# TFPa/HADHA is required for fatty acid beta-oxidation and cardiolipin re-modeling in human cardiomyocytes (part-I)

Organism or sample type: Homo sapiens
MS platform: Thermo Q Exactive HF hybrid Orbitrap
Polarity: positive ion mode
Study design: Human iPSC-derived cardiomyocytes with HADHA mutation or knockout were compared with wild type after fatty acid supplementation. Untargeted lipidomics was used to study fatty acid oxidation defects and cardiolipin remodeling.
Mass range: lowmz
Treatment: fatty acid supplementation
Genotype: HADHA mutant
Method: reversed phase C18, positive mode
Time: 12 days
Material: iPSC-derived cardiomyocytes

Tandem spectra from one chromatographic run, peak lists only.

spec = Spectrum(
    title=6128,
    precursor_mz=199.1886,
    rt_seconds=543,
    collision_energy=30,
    peak_mz=np.array([74.096, 80.948, 83.085, 100.075, 199.189]),
    relInt=np.array([2, 1, 1, 1, 100])
)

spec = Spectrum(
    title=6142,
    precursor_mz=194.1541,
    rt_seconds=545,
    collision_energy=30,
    peak_mz=np.array([98.060, 104.070, 135.044, 194.154]),
    relInt=np.array([1, 1, 4, 100])
)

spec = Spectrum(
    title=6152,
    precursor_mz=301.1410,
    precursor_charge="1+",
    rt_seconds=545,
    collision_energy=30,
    peak_mz=np.array([301.141, 301.184]),
    relInt=np.array([100, 1])
)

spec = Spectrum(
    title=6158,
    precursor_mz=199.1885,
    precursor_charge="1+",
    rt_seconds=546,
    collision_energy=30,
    peak_mz=np.array([74.096, 80.948, 82.945, 100.076, 199.189]),
    relInt=np.array([2, 1, 1, 1, 100])
)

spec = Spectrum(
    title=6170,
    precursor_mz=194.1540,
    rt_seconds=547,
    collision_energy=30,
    peak_mz=np.array([98.060, 104.070, 135.044, 194.154]),
    relInt=np.array([1, 1, 4, 100])
)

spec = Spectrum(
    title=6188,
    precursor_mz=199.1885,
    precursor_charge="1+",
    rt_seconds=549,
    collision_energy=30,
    peak_mz=np.array([74.096, 80.948, 199.189]),
    relInt=np.array([2, 1, 100])
)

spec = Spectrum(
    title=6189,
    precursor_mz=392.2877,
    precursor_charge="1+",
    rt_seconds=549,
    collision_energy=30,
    peak_mz=np.array([71.086, 72.089, 149.023, 150.027, 167.034, 168.037]),
    relInt=np.array([13, 3, 100, 49, 14, 6])
)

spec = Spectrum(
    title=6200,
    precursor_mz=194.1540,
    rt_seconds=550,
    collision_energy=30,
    peak_mz=np.array([98.060, 104.070, 135.044, 194.154]),
    relInt=np.array([1, 1, 4, 100])
)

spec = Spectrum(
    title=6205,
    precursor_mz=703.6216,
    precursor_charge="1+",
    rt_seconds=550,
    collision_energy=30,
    peak_mz=np.array([79.889, 84.000, 141.958, 184.073, 189.042, 218.996, 421.054, 453.456, 627.529, 684.756, 703.620]),
    relInt=np.array([1, 1, 1, 4, 1, 1, 1, 1, 1, 1, 100])
)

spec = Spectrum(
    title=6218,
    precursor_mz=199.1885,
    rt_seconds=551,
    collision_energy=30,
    peak_mz=np.array([74.097, 83.086, 100.075, 199.189]),
    relInt=np.array([2, 1, 1, 100])
)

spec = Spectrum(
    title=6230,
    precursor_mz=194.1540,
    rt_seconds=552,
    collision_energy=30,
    peak_mz=np.array([98.060, 104.070, 135.044, 194.154]),
    relInt=np.array([1, 1, 3, 100])
)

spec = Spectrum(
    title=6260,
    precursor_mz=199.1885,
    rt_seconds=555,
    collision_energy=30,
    peak_mz=np.array([74.096, 100.075, 199.189]),
    relInt=np.array([2, 1, 100])
)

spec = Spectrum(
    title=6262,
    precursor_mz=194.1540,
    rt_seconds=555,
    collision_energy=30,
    peak_mz=np.array([98.060, 104.070, 135.044, 194.154]),
    relInt=np.array([1, 1, 3, 100])
)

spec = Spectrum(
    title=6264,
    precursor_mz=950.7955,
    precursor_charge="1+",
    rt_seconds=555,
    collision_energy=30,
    peak_mz=np.array([71.085, 88.112]),
    relInt=np.array([5, 100])
)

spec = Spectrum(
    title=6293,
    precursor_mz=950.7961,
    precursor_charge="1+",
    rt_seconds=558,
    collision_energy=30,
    peak_mz=np.array([71.086, 88.112]),
    relInt=np.array([6, 100])
)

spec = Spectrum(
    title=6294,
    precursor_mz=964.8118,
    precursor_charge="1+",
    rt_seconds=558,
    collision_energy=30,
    peak_mz=np.array([85.101, 88.112, 102.128]),
    relInt=np.array([17, 3, 100])
)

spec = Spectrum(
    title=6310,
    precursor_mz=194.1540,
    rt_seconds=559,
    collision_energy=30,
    peak_mz=np.array([98.060, 104.070, 135.044, 194.154]),
    relInt=np.array([2, 1, 4, 100])
)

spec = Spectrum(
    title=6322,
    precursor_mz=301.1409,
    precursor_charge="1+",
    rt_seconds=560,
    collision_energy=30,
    peak_mz=np.array([300.991, 301.141]),
    relInt=np.array([1, 100])
)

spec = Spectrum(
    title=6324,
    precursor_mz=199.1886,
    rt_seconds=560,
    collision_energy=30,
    peak_mz=np.array([74.096, 100.076, 199.189]),
    relInt=np.array([2, 1, 100])
)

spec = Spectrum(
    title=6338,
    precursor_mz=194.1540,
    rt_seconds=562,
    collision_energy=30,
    peak_mz=np.array([98.060, 104.071, 135.044, 194.154]),
    relInt=np.array([1, 1, 4, 100])
)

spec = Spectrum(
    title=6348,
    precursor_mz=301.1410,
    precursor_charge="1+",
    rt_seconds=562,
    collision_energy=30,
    peak_mz=np.array([214.184, 301.141]),
    relInt=np.array([2, 100])
)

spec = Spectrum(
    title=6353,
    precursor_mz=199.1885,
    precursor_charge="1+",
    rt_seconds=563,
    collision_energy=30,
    peak_mz=np.array([74.097, 80.948, 100.076, 199.189]),
    relInt=np.array([1, 1, 1, 100])
)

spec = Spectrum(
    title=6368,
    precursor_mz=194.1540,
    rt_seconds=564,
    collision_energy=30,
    peak_mz=np.array([98.060, 104.070, 135.044, 194.154]),
    relInt=np.array([1, 1, 4, 100])
)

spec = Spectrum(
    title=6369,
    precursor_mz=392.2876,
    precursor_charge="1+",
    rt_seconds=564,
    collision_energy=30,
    peak_mz=np.array([71.086, 72.089, 149.023, 150.027, 167.034, 168.037]),
    relInt=np.array([13, 3, 100, 50, 13, 7])
)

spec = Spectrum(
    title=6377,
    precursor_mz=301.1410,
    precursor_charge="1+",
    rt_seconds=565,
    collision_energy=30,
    peak_mz=np.array([214.188, 301.141]),
    relInt=np.array([3, 100])
)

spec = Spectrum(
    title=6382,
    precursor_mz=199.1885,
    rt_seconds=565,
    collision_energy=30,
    peak_mz=np.array([74.097, 80.948, 100.075, 199.189]),
    relInt=np.array([2, 1, 1, 100])
)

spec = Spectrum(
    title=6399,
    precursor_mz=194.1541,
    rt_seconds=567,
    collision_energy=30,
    peak_mz=np.array([98.060, 104.070, 135.044, 194.154]),
    relInt=np.array([2, 1, 3, 100])
)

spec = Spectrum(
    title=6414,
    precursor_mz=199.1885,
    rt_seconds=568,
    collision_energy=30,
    peak_mz=np.array([74.096, 80.948, 199.189]),
    relInt=np.array([2, 1, 100])
)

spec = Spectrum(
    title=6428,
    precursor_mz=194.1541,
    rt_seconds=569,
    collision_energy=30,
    peak_mz=np.array([98.060, 104.070, 135.044, 194.154]),
    relInt=np.array([1, 1, 4, 100])
)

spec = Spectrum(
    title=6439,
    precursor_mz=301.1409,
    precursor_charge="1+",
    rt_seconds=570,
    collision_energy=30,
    peak_mz=np.array([300.992, 301.141]),
    relInt=np.array([1, 100])
)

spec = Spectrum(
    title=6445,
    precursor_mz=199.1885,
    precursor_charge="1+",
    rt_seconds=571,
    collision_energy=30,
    peak_mz=np.array([74.096, 100.076, 199.189]),
    relInt=np.array([1, 1, 100])
)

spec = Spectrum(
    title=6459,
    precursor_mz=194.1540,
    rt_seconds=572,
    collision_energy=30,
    peak_mz=np.array([98.060, 104.070, 135.044, 194.154]),
    relInt=np.array([2, 1, 4, 100])
)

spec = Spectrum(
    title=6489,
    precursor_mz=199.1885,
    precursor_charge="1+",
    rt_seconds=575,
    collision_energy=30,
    peak_mz=np.array([74.096, 100.076, 199.189]),
    relInt=np.array([2, 1, 100])
)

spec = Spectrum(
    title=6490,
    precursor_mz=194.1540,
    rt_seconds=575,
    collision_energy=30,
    peak_mz=np.array([98.060, 135.044, 194.154]),
    relInt=np.array([1, 4, 100])
)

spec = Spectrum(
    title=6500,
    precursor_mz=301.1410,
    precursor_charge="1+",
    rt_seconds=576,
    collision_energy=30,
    peak_mz=np.array([218.997, 301.142]),
    relInt=np.array([1, 100])
)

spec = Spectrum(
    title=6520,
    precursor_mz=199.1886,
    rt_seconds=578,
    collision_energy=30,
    peak_mz=np.array([74.096, 80.948, 83.085, 100.076, 199.189]),
    relInt=np.array([2, 1, 1, 1, 100])
)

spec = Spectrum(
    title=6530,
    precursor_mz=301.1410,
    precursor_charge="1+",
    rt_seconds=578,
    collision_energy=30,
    peak_mz=np.array([219.008, 301.141]),
    relInt=np.array([1, 100])
)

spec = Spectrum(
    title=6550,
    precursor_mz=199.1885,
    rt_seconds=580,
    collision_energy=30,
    peak_mz=np.array([74.096, 80.948, 100.076, 199.189]),
    relInt=np.array([2, 1, 1, 100])
)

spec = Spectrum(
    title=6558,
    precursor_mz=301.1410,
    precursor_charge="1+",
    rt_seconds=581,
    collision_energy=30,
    peak_mz=np.array([214.197, 301.141]),
    relInt=np.array([2, 100])
)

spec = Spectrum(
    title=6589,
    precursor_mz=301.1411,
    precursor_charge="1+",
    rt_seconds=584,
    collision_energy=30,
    peak_mz=np.array([214.176, 301.141]),
    relInt=np.array([2, 100])
)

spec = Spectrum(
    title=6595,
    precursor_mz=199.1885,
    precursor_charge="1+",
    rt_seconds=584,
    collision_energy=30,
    peak_mz=np.array([74.096, 80.948, 100.076, 199.189]),
    relInt=np.array([2, 1, 1, 100])
)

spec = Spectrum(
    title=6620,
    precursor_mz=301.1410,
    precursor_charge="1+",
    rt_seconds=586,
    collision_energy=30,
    peak_mz=np.array([218.995, 301.141]),
    relInt=np.array([1, 100])
)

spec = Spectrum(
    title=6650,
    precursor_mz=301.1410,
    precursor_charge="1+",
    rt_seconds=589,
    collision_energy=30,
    peak_mz=np.array([218.999, 301.142]),
    relInt=np.array([1, 100])
)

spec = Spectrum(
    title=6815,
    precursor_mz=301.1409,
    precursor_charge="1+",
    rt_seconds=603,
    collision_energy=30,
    peak_mz=np.array([88.112, 301.142]),
    relInt=np.array([1, 100])
)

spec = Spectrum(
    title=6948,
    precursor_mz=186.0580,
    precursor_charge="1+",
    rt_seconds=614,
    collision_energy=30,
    peak_mz=np.array([93.057, 106.065, 168.047, 186.058]),
    relInt=np.array([1, 6, 2, 100])
)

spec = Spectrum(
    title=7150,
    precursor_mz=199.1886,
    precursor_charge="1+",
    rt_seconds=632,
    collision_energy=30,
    peak_mz=np.array([74.096, 199.189]),
    relInt=np.array([2, 100])
)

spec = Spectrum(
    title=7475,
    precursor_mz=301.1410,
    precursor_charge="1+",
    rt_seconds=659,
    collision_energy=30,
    peak_mz=np.array([218.993, 301.142]),
    relInt=np.array([1, 100])
)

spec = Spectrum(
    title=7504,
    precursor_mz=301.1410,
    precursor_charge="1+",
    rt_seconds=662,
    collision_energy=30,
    peak_mz=np.array([300.993, 301.142]),
    relInt=np.array([1, 100])
)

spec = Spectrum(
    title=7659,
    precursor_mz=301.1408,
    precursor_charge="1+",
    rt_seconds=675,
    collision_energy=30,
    peak_mz=np.array([88.112, 301.142]),
    relInt=np.array([1, 100])
)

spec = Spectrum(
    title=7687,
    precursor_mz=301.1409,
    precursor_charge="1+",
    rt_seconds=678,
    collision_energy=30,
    peak_mz=np.array([213.136, 301.142]),
    relInt=np.array([3, 100])
)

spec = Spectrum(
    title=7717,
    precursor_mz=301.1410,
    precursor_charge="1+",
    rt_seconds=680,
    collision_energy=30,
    peak_mz=np.array([213.130, 301.141]),
    relInt=np.array([3, 100])
)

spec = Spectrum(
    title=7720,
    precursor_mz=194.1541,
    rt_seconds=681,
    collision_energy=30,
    peak_mz=np.array([98.060, 135.044, 194.154]),
    relInt=np.array([1, 2, 100])
)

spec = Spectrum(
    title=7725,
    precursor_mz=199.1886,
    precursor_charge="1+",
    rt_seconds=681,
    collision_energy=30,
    peak_mz=np.array([74.096, 80.948, 82.945, 100.076, 199.189]),
    relInt=np.array([2, 2, 1, 1, 100])
)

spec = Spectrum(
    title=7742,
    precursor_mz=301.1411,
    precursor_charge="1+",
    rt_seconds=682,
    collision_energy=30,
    peak_mz=np.array([217.811, 301.141]),
    relInt=np.array([1, 100])
)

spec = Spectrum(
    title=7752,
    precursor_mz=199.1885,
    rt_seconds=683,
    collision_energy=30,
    peak_mz=np.array([74.097, 80.948, 82.945, 100.075, 199.189]),
    relInt=np.array([2, 2, 1, 1, 100])
)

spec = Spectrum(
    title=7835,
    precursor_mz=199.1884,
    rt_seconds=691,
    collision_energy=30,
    peak_mz=np.array([74.097, 80.948, 100.075, 199.189]),
    relInt=np.array([2, 1, 1, 100])
)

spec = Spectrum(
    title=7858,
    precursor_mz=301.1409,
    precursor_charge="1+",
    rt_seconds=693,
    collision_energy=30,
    peak_mz=np.array([214.172, 301.141]),
    relInt=np.array([2, 100])
)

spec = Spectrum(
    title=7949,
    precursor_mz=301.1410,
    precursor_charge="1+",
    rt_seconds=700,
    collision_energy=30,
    peak_mz=np.array([217.804, 301.141]),
    relInt=np.array([1, 100])
)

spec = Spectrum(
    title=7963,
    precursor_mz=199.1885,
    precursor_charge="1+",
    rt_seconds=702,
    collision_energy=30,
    peak_mz=np.array([74.096, 80.948, 82.945, 100.076, 199.189]),
    relInt=np.array([2, 3, 1, 1, 100])
)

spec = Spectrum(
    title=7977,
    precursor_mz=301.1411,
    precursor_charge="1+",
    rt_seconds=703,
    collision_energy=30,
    peak_mz=np.array([88.112, 301.141]),
    relInt=np.array([1, 100])
)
